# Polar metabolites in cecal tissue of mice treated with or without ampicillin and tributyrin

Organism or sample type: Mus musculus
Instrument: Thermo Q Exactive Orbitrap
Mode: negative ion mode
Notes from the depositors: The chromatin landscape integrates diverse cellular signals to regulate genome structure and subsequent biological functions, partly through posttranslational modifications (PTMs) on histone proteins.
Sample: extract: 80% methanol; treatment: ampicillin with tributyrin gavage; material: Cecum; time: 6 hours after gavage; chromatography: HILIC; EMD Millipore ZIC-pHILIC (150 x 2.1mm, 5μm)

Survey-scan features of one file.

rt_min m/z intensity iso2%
4.12 122.036 1.7e5 -
4.12 61.008 1.3e5 -
4.12 93.009 1.2e5 -
4.12 196.025 9.0e4 -
4.12 120.020 6.8e4 -
4.12 146.036 6.5e4 -
4.12 79.030 5.8e4 -
4.12 159.103 4.1e4 -
4.12 112.040 3.9e4 -
4.12 843.540 1.4e5 -
4.12 869.554 1.3e5 -
4.12 725.492 8.2e4 -
4.15 121.052 3.8e5 -
4.15 120.057 3.7e5 -
4.15 133.052 3.3e5 -
4.15 118.041 2.9e5 -
4.15 130.041 2.9e5 -
4.15 131.036 2.8e5 -
4.15 125.036 2.6e5 -
4.15 136.052 2.4e5 -
4.15 147.068 2.4e5 -
4.15 159.068 2.2e5 -
4.15 186.078 2.1e5 -
4.15 157.052 2.1e5 -
4.15 148.052 2.0e5 -
4.15 105.046 2.0e5 -
4.15 124.052 1.9e5 -
4.15 163.062 1.9e5 -
4.15 171.068 1.8e5 -
4.15 96.057 1.8e5 -
4.15 81.046 1.5e5 -
4.15 90.010 1.4e5 -
4.15 134.072 1.3e5 -
4.15 107.038 1.2e5 -
4.15 172.063 1.2e5 -
4.15 173.083 1.2e5 -
4.15 177.078 1.1e5 -
4.15 144.057 1.1e5 -
4.15 146.072 1.0e5 -
4.15 67.030 1.0e5 -
4.15 98.036 9.8e4 -
4.15 162.078 9.7e4 -
4.15 175.062 9.7e4 -
4.15 198.078 9.5e4 -
4.15 149.047 9.5e4 -
4.15 116.025 9.1e4 -
4.15 162.067 9.1e4 -
4.15 161.083 8.4e4 -
4.15 213.089 8.2e4 -
4.15 135.068 8.0e4 -
4.15 189.078 7.5e4 -
4.15 160.063 7.4e4 -
4.15 200.094 7.4e4 -
4.15 174.078 6.9e4 -
4.15 94.041 6.7e4 -
4.15 148.063 6.1e4 -
4.15 202.073 5.8e4 -
4.15 225.089 5.3e4 -
4.15 173.047 5.3e4 -
4.15 119.061 5.2e4 -
4.15 158.047 5.2e4 -
4.15 117.021 5.1e4 -
4.15 184.063 4.9e4 -
4.15 140.047 4.9e4 -
4.15 185.083 4.9e4 -
4.15 187.062 4.8e4 -
4.15 158.072 4.7e4 -
4.15 210.078 4.6e4 -
4.15 133.041 4.5e4 -
4.15 190.073 4.4e4 -
4.15 183.067 4.3e4 -
4.15 199.074 3.9e4 -
4.15 188.094 3.9e4 -
4.15 135.056 3.8e4 -
4.15 119.025 3.8e4 -
4.15 160.052 3.8e4 -
4.15 871.534 1.3e5 -
4.15 494.258 7.9e4 -
4.15 697.293 3.8e4 -
4.18 114.936 1.6e5 -
4.18 111.009 7.8e4 -
4.21 93.009 5.3e4 -
4.21 175.098 4.5e4 -
4.21 274.124 4.1e4 -
4.24 270.117 8.8e4 -
4.24 841.523 3.9e4 -
4.27 114.936 3.3e5 -
4.27 61.008 1.3e5 -
4.27 111.009 8.0e4 -
4.27 187.025 4.6e4 -
4.27 143.035 4.6e4 -
4.30 121.030 1.3e5 -
4.30 79.957 7.0e4 -
4.30 335.013 6.4e4 -
4.31 872.538 7.8e4 -
4.31 473.282 5.2e4 -
4.33 182.046 3.4e5 -
4.33 116.934 1.8e5 -
4.34 584.054 6.7e4 105
4.34 869.518 3.9e4 -
4.36 60.978 1.3e5 -
4.36 213.964 1.1e5 -
4.36 196.011 9.2e4 -
4.36 144.992 6.4e4 -
4.36 93.009 5.4e4 -
4.37 856.507 3.6e5 -
4.39 188.986 7.1e4 -
4.39 208.073 3.8e4 -
4.40 848.540 9.7e4 -
4.40 873.547 5.7e4 -
4.42 147.068 2.2e5 -
4.42 186.078 1.8e5 -
4.42 171.068 1.7e5 -
4.42 172.063 1.2e5 -
4.42 198.078 9.7e4 -
4.42 116.025 9.4e4 -
4.42 144.057 9.3e4 -
4.42 213.089 7.6e4 -
4.42 177.078 7.1e4 -
4.42 162.079 6.5e4 -
4.42 158.047 5.6e4 -
4.42 190.073 5.0e4 -
4.42 188.094 4.6e4 -
4.42 191.057 4.5e4 -
4.42 119.036 4.3e4 -
4.42 148.063 4.2e4 -
4.42 202.073 4.1e4 -
4.42 210.078 4.1e4 -
4.42 117.021 4.0e4 -
4.42 158.072 3.9e4 -
4.43 545.315 5.6e4 -
4.45 65.998 3.8e5 -
4.45 68.014 3.7e5 -
4.45 121.052 3.1e5 -
4.45 120.057 3.1e5 -
4.45 133.052 3.0e5 -
4.45 66.010 2.9e5 -
4.45 99.020 2.6e5 -
4.45 69.009 2.5e5 -
4.45 118.041 2.4e5 -
4.45 136.052 2.2e5 -
4.45 131.036 2.0e5 -
4.45 159.068 1.9e5 -
4.45 163.063 1.6e5 -
4.45 157.052 1.6e5 -
4.45 122.036 1.6e5 -
4.45 162.894 1.2e5 -
4.45 90.010 1.1e5 -
4.45 239.997 9.5e4 -
4.45 146.072 9.4e4 -
4.45 104.026 8.4e4 -
4.45 149.047 8.1e4 -
4.45 80.025 6.7e4 -
4.45 94.041 6.2e4 -
4.45 135.031 5.1e4 -
4.45 89.015 5.1e4 -
4.45 84.020 5.0e4 -
4.45 174.078 5.0e4 -
4.45 189.078 5.0e4 -
4.45 123.020 4.7e4 -
4.45 79.030 4.5e4 -
4.45 184.063 4.3e4 -
4.45 160.063 4.3e4 -
4.45 225.089 4.1e4 -
4.45 120.020 3.9e4 -
4.45 133.060 3.8e4 -
4.45 200.094 3.8e4 -
4.45 123.068 3.7e4 -
4.46 616.471 9.1e4 -
4.48 185.028 2.9e5 -
4.48 120.901 2.2e5 -
4.48 160.897 1.1e5 -
4.48 215.093 9.7e4 -
4.48 97.004 6.2e4 -
4.48 164.891 5.2e4 -
4.49 831.503 3.6e5 -
4.49 855.593 1.0e5 -
4.49 849.548 8.7e4 -
4.49 819.503 4.7e4 -
4.52 202.091 4.8e4 -
4.52 847.534 1.6e5 -
4.55 274.112 4.2e4 -
4.55 122.000 3.7e4 -
4.55 805.488 8.9e4 -
4.55 820.509 4.7e4 -
4.58 135.945 1.4e5 -
4.61 87.045 1.9e5 -
4.61 175.061 1.6e5 -
4.61 349.060 1.1e5 -
4.61 127.113 5.9e4 -
4.61 338.197 3.7e4 -
4.61 809.515 1.5e5 -
4.61 821.520 6.2e4 -
4.64 235.121 5.6e4 -
4.64 60.931 4.8e4 -
4.64 155.071 3.6e4 -
4.64 847.590 2.0e5 -
4.64 806.497 9.8e4 -
4.67 173.987 2.2e5 -
4.67 61.008 1.2e5 -
4.67 209.990 7.5e4 -
4.67 115.004 4.6e4 -
4.67 821.575 3.5e5 7
4.67 814.558 2.8e5 -
4.67 784.514 2.7e5 -
4.67 842.592 1.9e5 -
4.67 870.589 1.6e5 -
4.67 593.873 1.2e5 -
4.67 744.519 1.1e5 -
4.67 778.577 1.0e5 -
4.67 759.502 6.7e4 -
4.67 782.499 6.7e4 -
4.67 529.278 6.2e4 -
4.67 552.273 5.5e4 -
4.67 612.388 5.0e4 -
4.67 632.466 4.4e4 -
4.70 91.030 2.3e5 -
4.70 111.009 6.0e4 -
4.70 816.576 1.7e5 -
4.70 510.289 1.1e5 -
4.70 843.557 1.1e5 -
4.70 856.604 8.9e4 -
4.70 866.593 5.1e4 -
4.70 761.546 4.1e4 -
4.73 60.978 1.2e5 -
4.73 200.129 1.1e5 -
4.73 84.028 9.2e4 -
4.73 150.066 6.9e4 -
4.73 101.036 5.2e4 -
4.74 593.371 1.9e5 -
4.74 506.289 1.7e5 -
4.74 868.572 9.5e4 -
4.74 765.571 8.9e4 -
4.74 871.590 8.3e4 20
4.74 504.274 7.0e4 -
4.74 624.424 4.5e4 -
4.74 868.608 4.4e4 -
4.74 745.522 4.3e4 -
4.74 479.338 4.3e4 -
4.74 758.570 4.3e4 -
4.74 581.370 3.9e4 -
4.74 640.419 3.6e4 -
4.76 280.122 2.2e5 -
4.76 258.117 1.0e5 -
4.76 275.023 9.1e4 -
4.76 137.941 8.4e4 -
4.76 248.096 5.6e4 -
4.77 528.274 2.3e5 -
4.77 592.363 2.0e5 -
4.77 758.498 1.7e5 -
4.77 730.376 1.6e5 -
4.77 515.123 1.5e5 -
4.77 594.378 1.4e5 -
4.77 519.144 1.2e5 -
4.77 603.354 1.2e5 -
4.77 443.211 7.8e4 -
4.77 515.269 7.6e4 -
4.77 526.257 6.6e4 -
4.77 845.611 5.1e4 -
4.77 482.120 4.1e4 -
4.79 253.051 2.5e5 -
4.79 60.977 1.3e5 -
4.79 293.176 1.1e5 -
4.79 232.065 7.8e4 -
4.79 261.007 7.1e4 -
4.79 204.124 7.0e4 -
4.79 149.969 4.4e4 -
4.79 76.970 4.1e4 -
4.80 463.283 2.7e5 -
4.80 483.117 1.8e5 -
4.80 522.356 1.8e5 -
4.80 715.231 1.6e5 -
4.80 612.331 1.3e5 -
4.80 546.393 1.2e5 -
4.80 518.361 1.0e5 -
4.80 582.377 7.8e4 -
4.80 455.211 6.9e4 -
4.80 857.675 5.6e4 -
4.80 605.406 3.8e4 -
4.82 154.087 3.0e5 -
4.82 218.086 1.7e5 -
4.82 72.993 1.1e5 -
4.82 79.957 1.1e5 -
4.82 329.190 9.8e4 -
4.82 211.055 8.4e4 -
4.82 127.001 8.3e4 -
4.82 429.195 6.9e4 -
4.82 218.049 6.6e4 -
4.82 93.035 6.4e4 -
4.82 97.030 5.3e4 -
4.82 96.960 4.8e4 -
4.83 588.331 3.7e5 -
4.83 508.340 3.3e5 -
4.83 577.375 3.0e5 -
4.83 438.271 2.3e5 -
4.83 570.342 2.2e5 -
4.83 604.326 1.7e5 -
4.83 493.350 1.1e5 -
4.83 492.310 9.8e4 -
4.83 590.346 8.8e4 -
4.83 724.489 8.6e4 -
4.85 173.045 3.5e5 -
4.85 241.072 3.3e5 -
4.85 145.087 2.4e5 -
4.85 157.087 2.2e5 -
4.85 201.077 2.2e5 -
4.85 279.614 2.1e5 -
4.85 162.903 2.1e5 -
4.85 202.054 1.9e5 -
4.85 289.130 1.3e5 -
4.85 409.236 1.3e5 -
4.85 185.045 1.3e5 -
4.85 286.622 1.2e5 -
4.85 61.008 1.2e5 -
4.85 329.233 1.2e5 -
4.85 164.900 1.2e5 -
4.85 262.095 1.2e5 -
4.85 331.249 1.1e5 -
4.85 199.061 9.5e4 -
4.85 234.044 9.1e4 -
4.85 214.054 8.8e4 -
4.85 152.072 8.2e4 -
4.85 175.097 7.4e4 -
4.85 163.040 6.7e4 -
4.85 273.065 6.6e4 -
4.85 234.081 6.0e4 -
4.85 203.093 5.6e4 -
4.85 259.119 5.4e4 -
4.85 269.103 4.3e4 -
4.85 238.108 4.2e4 -
4.85 293.630 4.0e4 -
4.85 211.061 3.6e4 -
4.86 554.345 3.8e5 -
4.86 462.257 3.4e5 -
4.86 461.249 3.2e5 -
4.86 511.274 2.8e5 -
4.86 526.315 2.7e5 -
4.86 504.310 2.3e5 -
4.86 528.263 2.2e5 -
4.86 463.266 2.2e5 -
4.86 572.326 1.9e5 -
4.86 593.406 1.9e5 -
4.86 484.274 1.4e5 -
4.86 468.250 1.4e5 -
4.86 561.309 1.3e5 -
4.86 844.607 9.8e4 -
4.86 547.295 9.0e4 -
4.86 461.266 7.3e4 -
4.88 311.223 3.4e5 -
4.88 99.009 3.1e5 -
4.88 436.283 3.1e5 -
4.88 249.078 2.5e5 -
4.88 304.112 2.5e5 -
4.88 228.160 2.5e5 -
4.88 375.185 2.4e5 -
4.88 220.077 2.1e5 -
4.88 83.014 1.9e5 -
4.88 172.098 1.7e5 -
4.88 205.035 1.7e5 -
4.88 125.061 1.4e5 -
4.88 133.992 1.3e5 -
4.88 151.040 1.3e5 -
4.88 302.599 1.3e5 -
4.88 173.082 1.3e5 -
4.88 143.071 1.3e5 -
4.88 110.025 1.2e5 -
4.88 113.061 1.2e5 -
4.88 171.067 1.2e5 -
4.88 171.103 1.2e5 -
4.88 57.034 1.2e5 -
4.88 189.113 1.1e5 -
4.88 185.082 1.0e5 -
4.88 161.082 9.3e4 -
4.88 243.124 8.3e4 -
4.88 214.094 7.3e4 -
4.88 127.076 7.3e4 -
4.88 199.098 7.1e4 -
4.88 255.133 6.9e4 -
4.88 229.072 6.9e4 -
4.88 213.077 6.8e4 -
4.88 173.118 6.7e4 -
4.88 139.076 6.5e4 -
4.88 245.103 6.4e4 -
4.88 127.040 6.3e4 -
4.88 227.092 6.1e4 -
4.88 217.108 5.7e4 -
4.88 234.064 5.3e4 -
4.88 260.129 5.2e4 -
4.88 100.004 5.2e4 -
4.88 353.233 5.2e4 -
4.88 159.030 4.9e4 -
4.88 197.082 4.9e4 -
4.88 97.066 4.7e4 -
4.88 227.202 4.7e4 -
4.88 140.072 4.6e4 -
4.88 170.082 4.6e4 -
4.88 193.050 4.5e4 -
4.88 169.087 4.5e4 -
4.88 208.986 4.4e4 -
4.88 192.981 4.3e4 -
